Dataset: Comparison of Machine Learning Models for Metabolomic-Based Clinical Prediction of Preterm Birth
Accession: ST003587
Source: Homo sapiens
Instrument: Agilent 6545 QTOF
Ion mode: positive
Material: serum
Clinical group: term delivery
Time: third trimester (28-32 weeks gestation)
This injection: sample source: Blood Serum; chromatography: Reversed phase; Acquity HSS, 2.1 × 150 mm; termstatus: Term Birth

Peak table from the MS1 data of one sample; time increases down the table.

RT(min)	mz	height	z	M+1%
8.94	203.102	7.7e2	-	-
8.94	226.951	6.6e2	-	-
8.94	273.081	4.6e2	-	-
8.95	299.080	2.1e3	-	-
8.95	345.166	1.3e3	-	-
8.95	278.208	1.3e3	-	-
8.95	157.083	1.1e3	-	-
8.95	140.068	1.0e3	-	-
8.95	244.128	8.2e2	-	-
8.95	357.202	6.0e2	-	-
8.95	363.177	5.0e2	-	-
8.95	317.135	4.3e2	-	-
8.95	331.150	1.0e3	-	-
8.95	341.156	9.5e2	-	-
8.95	285.147	6.2e2	-	-
8.95	319.150	5.4e2	-	-
8.95	353.192	4.0e2	-	-
8.96	235.166	1.7e3	-	-
8.96	327.192	8.3e2	-	-
8.96	314.304	4.8e2	-	-
8.96	153.128	4.3e2	-	-
8.97	607.401	1.6e3	-	-
8.97	249.182	5.1e2	-	-
8.97	135.117	5.2e2	-	-
8.98	183.081	5.6e2	-	-
8.99	191.179	1.1e3	-	-
8.99	119.086	9.1e2	-	-
9.00	234.148	2.6e3	-	-
9.00	851.395	2.0e3	1	53
9.00	227.082	7.8e2	-	-
9.00	608.404	4.8e2	-	-
9.00	188.143	4.7e2	-	-
9.00	281.137	4.0e2	-	-
9.01	285.203	9.7e2	-	-
9.01	167.013	3.8e2	-	-
9.01	498.307	7.1e2	2	55
9.02	323.157	5.4e2	-	-
9.02	490.289	1.5e3	1	23
9.02	520.320	4.6e2	-	-
9.03	253.631	1.4e3	2	28
9.03	393.222	1.1e3	-	-
9.03	805.411	6.1e2	1	47
9.04	186.185	2.3e3	1	13
9.04	569.327	6.9e2	-	-
9.04	379.171	5.7e2	-	-
9.04	224.603	6.6e2	-	-
9.04	78.999	4.0e2	-	-
9.05	563.375	1.8e3	1	30
9.05	369.226	1.3e3	-	-
9.05	331.150	7.8e2	-	-
9.06	239.162	7.9e2	-	-
9.06	476.294	9.4e2	2	51
9.06	329.229	8.8e2	-	-
9.06	212.200	6.1e2	-	-
9.06	287.160	4.9e2	-	-
9.07	224.143	7.1e2	-	-
9.07	238.170	1.0e3	-	-
9.08	247.166	9.2e2	-	-
9.08	121.088	6.0e2	-	-
9.09	220.167	1.1e3	-	-
9.09	373.254	5.7e2	-	-
9.09	295.188	5.6e2	-	-
9.09	198.185	1.4e3	-	-
9.09	269.172	4.4e2	-	-
9.10	417.280	4.4e2	-	-
9.10	578.362	4.2e2	-	-
9.11	122.096	1.1e3	-	-
9.11	335.181	6.2e2	-	-
9.11	519.348	2.3e3	1	30
9.11	274.179	6.7e2	-	-
9.11	329.171	4.2e2	-	-
9.11	241.119	3.9e2	-	-
9.12	307.223	6.8e2	-	-
9.12	279.192	6.3e2	-	-
9.13	454.783	5.5e2	-	-
9.14	323.148	9.8e2	-	-
9.15	454.281	1.2e3	-	-
9.15	255.156	5.2e2	-	-
9.16	278.639	6.4e2	-	-
9.16	494.322	5.0e2	-	-
9.16	303.192	2.3e3	1	17
9.16	540.304	5.9e2	-	-
9.17	425.213	7.2e2	-	-
9.17	275.161	5.4e2	-	-
9.17	423.234	4.2e2	-	-
9.17	518.322	1.6e3	-	-
9.17	432.268	1.3e3	2	50
9.19	327.212	6.2e2	-	-
9.20	475.322	2.2e3	1	26
9.20	495.189	4.6e2	-	-
9.20	153.573	4.0e2	-	-
9.20	324.141	6.2e2	-	-
9.20	410.756	5.9e2	-	-
9.21	279.155	4.4e2	-	-
9.21	235.166	1.8e3	-	-
9.21	542.322	1.0e3	1	30
9.21	445.278	8.3e2	-	-
9.21	249.145	7.3e2	-	-
9.21	290.638	5.0e2	-	-
9.21	427.267	3.8e2	-	-
9.22	365.171	1.6e3	1	25
9.22	593.367	3.8e2	-	-
9.22	293.207	2.0e3	1	17
9.22	242.117	1.0e3	-	-
9.22	191.179	5.3e2	-	-
9.23	319.187	7.9e2	-	-
9.23	410.255	1.4e3	-	-
9.23	797.521	4.2e2	-	-
9.25	145.122	3.8e2	-	-
9.26	397.255	1.3e3	1	21
9.26	511.286	5.8e2	-	-
9.26	195.101	6.1e2	-	-
9.27	237.146	3.9e2	-	-
9.27	186.185	1.7e3	-	-
9.27	439.229	1.6e3	1	20
9.27	571.354	5.2e2	2	68
9.28	112.956	4.2e2	-	-
9.29	388.242	1.4e3	-	-
9.29	227.200	8.2e2	-	-
9.29	305.208	6.9e2	-	-
9.30	279.098	1.7e3	-	-
9.30	317.170	4.9e2	-	-
9.30	325.197	2.0e3	-	-
9.30	381.259	1.8e3	1	22
9.30	753.495	7.4e2	-	-
9.30	295.188	6.5e2	-	-
9.30	148.581	4.3e2	-	-
9.31	111.116	4.6e2	-	-
9.31	402.356	4.1e2	-	-
9.31	199.169	5.2e2	-	-
9.31	265.177	4.0e2	-	-
9.32	239.161	5.8e2	-	-
9.32	549.843	4.3e2	-	-
9.32	388.744	6.2e2	-	-
9.33	431.296	1.4e3	-	-
9.35	709.469	1.3e3	-	-
9.35	266.638	1.2e3	-	-
9.35	516.304	1.1e3	-	-
9.35	383.166	4.9e2	-	-
9.35	279.155	4.5e2	-	-
9.36	261.182	3.9e2	-	-
9.37	331.150	2.2e3	1	19
9.37	365.171	1.3e3	1	23
9.37	549.340	7.2e2	-	-
9.37	710.472	4.5e2	-	-
9.37	341.206	4.0e2	-	-
9.37	267.140	4.2e2	-	-
9.38	511.287	5.4e2	-	-
9.38	221.151	3.8e2	-	-
9.39	353.228	4.4e2	-	-
9.40	527.328	9.6e2	-	-
9.42	666.446	6.5e2	-	-
9.42	317.171	3.9e2	-	-
9.42	186.185	6.5e2	-	-
9.42	366.229	4.2e2	-	-
9.42	167.013	3.8e2	-	-
9.43	439.229	8.5e2	-	-
9.43	291.156	7.7e2	-	-
9.43	349.197	1.6e3	1	20
9.44	527.830	6.1e2	-	-
9.44	505.314	1.3e3	2	58
9.44	502.837	4.4e2	-	-
9.45	485.145	8.8e2	-	-
9.45	367.208	6.3e2	-	-
9.45	90.976	4.0e2	-	-
9.46	391.186	6.3e2	-	-
9.48	337.103	2.0e3	1	20
9.49	665.443	1.9e3	-	-
9.49	483.303	1.6e3	-	-
9.49	387.270	6.1e2	-	-
9.50	359.218	9.3e2	-	-
9.50	295.187	7.1e2	-	-
9.51	249.182	1.2e3	-	-
9.51	483.804	7.8e2	-	-
9.52	317.171	1.0e3	-	-
9.52	480.824	5.3e2	-	-
9.52	293.171	3.8e2	-	-
9.53	279.155	1.9e3	-	-
9.53	341.208	1.7e3	1	23
9.53	311.197	4.2e2	-	-
9.53	346.133	4.0e2	-	-
9.53	233.151	5.6e2	-	-
9.54	288.633	4.7e2	-	-
9.55	621.417	2.1e3	-	-
9.55	259.166	7.9e2	-	-
9.55	283.187	5.4e2	-	-
9.55	458.811	5.2e2	-	-
9.55	504.304	4.7e2	-	-
9.56	482.322	1.5e3	-	-
9.57	260.639	7.6e2	2	40
9.57	200.201	7.4e2	-	-
9.57	438.204	4.8e2	-	-
9.58	461.289	2.0e3	-	-
9.58	357.278	7.5e2	-	-
9.58	566.319	7.3e2	-	-
9.58	622.419	6.5e2	-	-
9.58	383.166	4.2e2	-	-
9.58	336.185	4.1e2	-	-
9.58	209.153	3.9e2	-	-
9.59	544.338	2.3e3	1	26
